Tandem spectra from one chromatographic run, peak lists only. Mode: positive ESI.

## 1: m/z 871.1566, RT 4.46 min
strong (>30%): 344.1801 653.3640
medium (5-30%): 222.1327 227.1040 228.1107 342.1862 345.1894 455.2575 456.2686 503.9613 540.2724 583.3224 584.3137 585.3291 635.3671 636.3524 654.3661 655.3326

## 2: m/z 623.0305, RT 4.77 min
strong (>30%): 477.9874 540.0051 558.0148 623.0305
medium (5-30%): 289.9427 331.9529 351.9594 393.9679 413.9756 415.9687 455.9856 457.9781 475.9919 541.0071
weak (<5%): 125.9912 353.9531 373.9651 478.9899

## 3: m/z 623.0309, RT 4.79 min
strong (>30%): 477.9898 540.0066 558.0156 623.0322
medium (5-30%): 289.9460 331.9540 351.9577 393.9706 395.9654 413.9765 415.9716 455.9881 457.9797 475.9950 541.0112
weak (<5%): 287.9470 329.9598 353.9553

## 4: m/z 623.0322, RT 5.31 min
strong (>30%): 477.9906 540.0062 558.0163 623.0318
medium (5-30%): 289.9434 331.9530 351.9621 393.9714 413.9757 415.9727 455.9872 457.9872 475.9954 541.0081
weak (<5%): 125.9908 290.9296 353.9539 559.0181

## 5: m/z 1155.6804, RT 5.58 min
strong (>30%): 600.3270 601.3290
medium (5-30%): 602.3318 1155.6923
weak (<5%): 155.0726

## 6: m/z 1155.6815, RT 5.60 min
strong (>30%): 600.3270 601.3316
medium (5-30%): 578.3480 594.3056 1155.6843
weak (<5%): 579.3683 602.3313

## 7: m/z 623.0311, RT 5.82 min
strong (>30%): 477.9898 540.0051 623.0310
medium (5-30%): 125.9918 289.9437 331.9571 351.9615 353.9569 373.9651 393.9708 413.9774 415.9714 455.9866 457.9823 475.9922 478.9920 541.0074 558.0174

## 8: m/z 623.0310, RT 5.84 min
strong (>30%): 477.9881 540.0067 558.0164 623.0322
medium (5-30%): 269.9367 289.9436 331.9549 351.9618 373.9641 393.9721 413.9785 415.9708 455.9881 457.9811 475.9945 541.0073
weak (<5%): 456.9917 559.0228

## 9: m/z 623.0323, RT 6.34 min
strong (>30%): 477.9905 540.0077 623.0327
medium (5-30%): 289.9475 331.9553 351.9603 353.9582 393.9723 413.9772 415.9736 455.9883 475.9942 541.0113 558.0195
weak (<5%): 125.9923 333.9460 457.9807

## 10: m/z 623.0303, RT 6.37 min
strong (>30%): 477.9889 540.0057 558.0169 623.0309
medium (5-30%): 289.9421 331.9536 351.9611 393.9705 413.9790 415.9741 455.9880 475.9958 541.0109
weak (<5%): 125.9921 353.9491 457.9837 478.9887

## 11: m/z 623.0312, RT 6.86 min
strong (>30%): 477.9899 540.0065 558.0178 623.0332
medium (5-30%): 289.9454 331.9533 333.9485 351.9556 393.9702 413.9781 415.9739 455.9862 457.9824 475.9913 541.0101
weak (<5%): 125.9913 291.9441 329.9550

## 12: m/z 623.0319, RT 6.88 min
strong (>30%): 477.9896 540.0076 623.0324
medium (5-30%): 289.9444 290.9266 331.9520 351.9645 353.9573 393.9695 413.9783 415.9753 455.9873 457.9854 475.9918 478.9892 541.0107 558.0180
weak (<5%): 309.9539

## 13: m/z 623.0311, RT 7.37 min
strong (>30%): 477.9884 540.0058 558.0163 623.0311
medium (5-30%): 289.9457 290.9274 329.9588 331.9553 351.9619 353.9533 393.9686 395.9650 413.9759 415.9721 455.9841 457.9842 475.9962 541.0062

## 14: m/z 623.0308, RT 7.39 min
strong (>30%): 477.9901 540.0067 623.0308
medium (5-30%): 331.9557 351.9592 393.9713 413.9748 415.9709 455.9883 457.9814 475.9947 541.0101 558.0165
weak (<5%): 125.9908 289.9410 329.9557 353.9611 478.9755

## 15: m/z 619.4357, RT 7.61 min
strong (>30%): 477.9912 540.0046 558.0155
medium (5-30%): 331.9560 351.9553 353.9512 371.9668 373.9649 393.9741 413.9798 414.9729 415.9738 455.9874 475.9914 541.0063
weak (<5%): 274.9320 289.9420 457.9817

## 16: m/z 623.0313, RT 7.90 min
strong (>30%): 540.0067 623.0332
medium (5-30%): 289.9411 291.9383 331.9536 351.9577 393.9699 413.9769 415.9750 455.9879 457.9879 475.9933 477.9904 478.9877 541.0062 558.0156
weak (<5%): 292.9187 353.9554

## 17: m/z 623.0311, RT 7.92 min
strong (>30%): 477.9864 540.0053 623.0344
medium (5-30%): 289.9428 331.9541 351.9564 393.9687 413.9769 415.9685 455.9888 457.9851 475.9912 478.9886 541.0085 558.0179 559.0193
weak (<5%): 311.9446 414.9744

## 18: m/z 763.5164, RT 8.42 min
strong (>30%): 763.5181
weak (<5%): 284.2653

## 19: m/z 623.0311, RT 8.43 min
strong (>30%): 477.9897 540.0073 623.0313
medium (5-30%): 289.9426 331.9566 351.9585 353.9562 393.9688 413.9767 415.9753 455.9891 457.9820 475.9917 541.0018 558.0186
weak (<5%): 125.9910 333.9516 476.9983

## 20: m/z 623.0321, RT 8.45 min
strong (>30%): 540.0053 623.0312
medium (5-30%): 311.9521 331.9559 351.9588 393.9706 413.9780 415.9722 455.9843 475.9945 477.9897 478.9850 541.0089 558.0167
weak (<5%): 289.9421 353.9582 457.9811 559.0190

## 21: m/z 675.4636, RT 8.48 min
strong (>30%): 675.4609
medium (5-30%): 133.0817

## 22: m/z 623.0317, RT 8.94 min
strong (>30%): 477.9901 540.0067 623.0317
medium (5-30%): 289.9459 331.9559 351.9582 393.9705 395.9716 413.9780 415.9745 455.9902 457.9855 475.9944 541.0129 558.0158
weak (<5%): 125.9913 478.9866 559.0183

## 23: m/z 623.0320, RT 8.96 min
strong (>30%): 477.9902 540.0081 558.0168 623.0326
medium (5-30%): 269.9386 289.9432 291.9393 331.9559 351.9610 353.9524 393.9715 413.9757 415.9721 455.9889 457.9800 475.9919 478.9901 541.0042

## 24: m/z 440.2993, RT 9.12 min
strong (>30%): 176.0665 184.8871 185.8906 311.2947
medium (5-30%): 90.9771 118.0884 123.1112 137.0697 137.0971 158.9604 175.0920 189.1345 213.0067 255.1492 275.0851 275.1497 313.3146 391.0150

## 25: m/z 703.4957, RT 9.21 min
strong (>30%): 703.4963
weak (<5%): 207.1801 235.0218 246.8409 283.1777 341.8510 359.0510

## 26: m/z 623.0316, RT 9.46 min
strong (>30%): 477.9911 540.0054 558.0142 623.0319
medium (5-30%): 289.9430 331.9537 351.9608 393.9710 413.9781 415.9747 455.9865 475.9905 541.0058
weak (<5%): 329.9577 353.9592 395.9667 457.9814 478.9794

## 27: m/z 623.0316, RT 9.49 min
strong (>30%): 477.9896 540.0056 558.0164 623.0319
medium (5-30%): 289.9417 329.9540 331.9547 351.9611 353.9546 391.9773 393.9717 413.9787 415.9728 455.9870 475.9937 541.0075
weak (<5%): 309.9492 373.9615

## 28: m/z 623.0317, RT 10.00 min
strong (>30%): 477.9912 540.0046 558.0165 623.0311
medium (5-30%): 289.9444 331.9525 393.9706 413.9772 415.9712 455.9908 457.9839 475.9931 541.0099
weak (<5%): 291.9381 351.9596 478.9820

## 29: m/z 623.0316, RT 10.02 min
strong (>30%): 477.9883 540.0064 623.0319
medium (5-30%): 274.9349 287.9468 331.9529 351.9615 353.9584 393.9719 413.9772 415.9706 455.9873 457.9839 475.9924 541.0066 558.0146
weak (<5%): 289.9432 478.9900

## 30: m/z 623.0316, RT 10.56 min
strong (>30%): 477.9899 540.0051 623.0309
medium (5-30%): 331.9535 393.9702 413.9772 415.9702 455.9856 457.9835 475.9940 478.9928 541.0096 558.0167
weak (<5%): 289.9482 333.9521 351.9599 353.9571

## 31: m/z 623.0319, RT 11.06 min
strong (>30%): 477.9911 540.0073 623.0338
medium (5-30%): 289.9423 331.9540 333.9469 351.9574 353.9552 393.9704 413.9792 415.9734 455.9860 457.9936 475.9941 541.0128 558.0179
weak (<5%): 287.9473 311.9488

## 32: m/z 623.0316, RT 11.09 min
strong (>30%): 477.9902 540.0058 558.0155 623.0316
medium (5-30%): 287.9486 289.9453 331.9523 351.9615 393.9720 413.9751 415.9711 455.9872 457.9778 475.9944 478.9937 541.0070
weak (<5%): 291.9397 353.9504

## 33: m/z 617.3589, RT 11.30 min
strong (>30%): 219.1717 615.5812
medium (5-30%): 115.9665 132.1005 219.0591 246.1870 259.1637 300.8648 336.1221 337.1229 351.1445 413.9851 431.1907 539.1036 615.4468

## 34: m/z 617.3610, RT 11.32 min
strong (>30%): 219.1762 615.5830
medium (5-30%): 85.0991 116.0824 220.1684 259.1714 300.1670 336.1271 338.1063 351.1396 353.1191 354.1342 475.1813 615.4218

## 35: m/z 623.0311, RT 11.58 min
strong (>30%): 477.9906 540.0067 623.0322
medium (5-30%): 245.9420 268.9931 289.9429 290.9296 331.9532 351.9620 393.9717 395.9641 413.9773 415.9759 455.9890 475.9951 478.9872 541.0143 558.0190

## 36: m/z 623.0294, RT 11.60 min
strong (>30%): 477.9909 540.0065 558.0201 623.0341
medium (5-30%): 269.9393 287.9498 289.9451 331.9531 333.9505 351.9565 393.9705 413.9756 415.9705 455.9855 457.9834 475.9925 541.0106 559.0325

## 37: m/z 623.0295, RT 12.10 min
strong (>30%): 540.0105 623.0342
medium (5-30%): 107.9677 147.9922 184.9780 238.9258 309.9626 351.0042 351.9572 395.9599 475.9874 478.0104 621.3883

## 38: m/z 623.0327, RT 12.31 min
strong (>30%): 317.2885 349.9559 393.9683 539.9968 623.0276
medium (5-30%): 558.0298

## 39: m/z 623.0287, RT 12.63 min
strong (>30%): 215.0429 226.9519 475.9947 477.9876 540.0013 621.3994 623.0261
medium (5-30%): 212.9095 244.1023 293.0005 307.0094

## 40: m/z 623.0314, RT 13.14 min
strong (>30%): 540.0043 558.0124 623.0328
medium (5-30%): 90.9766 200.9523 216.9213 218.9228 226.9531 284.8119 291.9443 393.9750 413.9858 415.9780 455.9830 475.9886 477.9859 495.9956 541.0129

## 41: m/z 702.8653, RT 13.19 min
strong (>30%): 226.9517
medium (5-30%): 90.9766 158.9645 227.9601 228.9552 291.9109 294.9373 362.9286 430.9105
weak (<5%): 168.0831

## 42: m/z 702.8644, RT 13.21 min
strong (>30%): 226.9523
medium (5-30%): 158.9653 362.9253 430.9140
weak (<5%): 227.9539

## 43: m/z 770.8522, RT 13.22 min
strong (>30%): 226.9512 362.9258
medium (5-30%): 158.9664 294.9395 430.9168

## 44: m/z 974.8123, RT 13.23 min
strong (>30%): 226.9517 362.9283 430.9158 566.8905
medium (5-30%): 158.9601 227.9523 294.9340 498.9039 500.8950 500.9312 567.8983 634.8726 702.8628 770.8464 770.9030 838.8215 839.8600
weak (<5%): 934.9980

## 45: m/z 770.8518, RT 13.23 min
strong (>30%): 226.9509 362.9256
medium (5-30%): 158.9663 227.9555 294.9379 430.9145 498.8994

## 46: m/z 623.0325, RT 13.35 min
strong (>30%): 477.9892 540.0071 558.0173 623.0326
medium (5-30%): 290.9238 291.9386 331.9546 349.9641 351.9611 353.9621 393.9716 413.9754 415.9718 455.9890 475.9937 478.9899 541.0034
weak (<5%): 457.9874

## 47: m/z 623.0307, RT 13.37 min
strong (>30%): 477.9879 540.0053 558.0187 623.0321
medium (5-30%): 269.9361 289.9416 331.9547 351.9547 393.9690 395.9679 413.9793 415.9723 455.9892 457.9841 475.9947 476.9971 478.9785 541.0079

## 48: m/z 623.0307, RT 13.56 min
strong (>30%): 477.9891 540.0067 558.0171 623.0322
medium (5-30%): 289.9432 331.9549 351.9584 393.9701 413.9764 415.9720 455.9883 457.9850 475.9944 541.0075
weak (<5%): 290.9293 353.9571

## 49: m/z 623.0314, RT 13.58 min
strong (>30%): 477.9897 540.0060 558.0159 623.0316
medium (5-30%): 289.9431 331.9540 351.9579 393.9710 395.9635 413.9767 415.9734 455.9862 457.9864 475.9944 541.0107
weak (<5%): 353.9550 478.9887

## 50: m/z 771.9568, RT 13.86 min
strong (>30%): 622.0277 729.9283
medium (5-30%): 151.0300 153.0282 154.0912 178.9777 540.0002 602.0215 623.0209 644.0129 701.9672 711.9181 713.9737 730.9355 731.9333 739.9385 747.9410 768.0024

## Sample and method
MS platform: maXis
Setting: bioreactor
Time: 3 h
Treatment: Phenalanocholic acid
Project: Bile Acid Bioreactor Samples
Tags: Bile Acids
